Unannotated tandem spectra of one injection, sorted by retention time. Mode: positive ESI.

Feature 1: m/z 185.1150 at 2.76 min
mz|I(rel) [%]
185.115|100
84.960|63
143.997|15
162.008|13
102.971|11
120.981|8
139.126|7
62.905|5

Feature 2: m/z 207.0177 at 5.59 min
mz|I(rel) [%]
115.964|100
133.975|41
184.002|19
165.991|8
156.991|7
116.972|6

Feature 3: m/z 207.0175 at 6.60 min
mz|I(rel) [%]
115.964|100
133.975|43
184.002|19
165.991|8
156.991|5
116.972|5

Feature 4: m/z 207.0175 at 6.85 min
mz|I(rel) [%]
115.964|100
133.975|42
184.002|20
165.991|9
156.991|5
116.972|4

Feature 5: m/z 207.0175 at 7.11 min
mz|I(rel) [%]
115.964|100
133.975|44
184.002|19
165.991|8
156.991|5
116.972|4

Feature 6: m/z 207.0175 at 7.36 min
mz|I(rel) [%]
115.964|100
133.975|42
184.002|18
165.991|7
156.991|6
116.972|4

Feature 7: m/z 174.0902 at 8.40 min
mz|I(rel) [%]
174.090|100
133.064|41
92.037|20
88.998|6
111.055|6
122.922|6
123.900|5

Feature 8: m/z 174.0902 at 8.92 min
mz|I(rel) [%]
174.090|100
133.064|44
92.037|20
114.939|6
132.056|5
65.052|5
89.929|4

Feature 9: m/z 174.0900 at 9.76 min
mz|I(rel) [%]
174.090|100
133.063|41
92.037|24
106.052|5
111.056|3
132.056|3
65.027|3

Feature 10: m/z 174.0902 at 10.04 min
mz|I(rel) [%]
174.090|100
133.063|39
92.037|17
133.038|6
65.998|5

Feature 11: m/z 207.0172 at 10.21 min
mz|I(rel) [%]
115.964|100
133.975|40
184.002|17
165.991|8
116.972|5
156.991|5

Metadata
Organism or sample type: Homo sapiens
Mass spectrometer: Q Exactive
Run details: material: blood serum; time: day 0 of diet; clinical group: rheumatoid arthritis; treatment: Rox diet
Title: Pilot Data - Human Rheumatoid arthritis
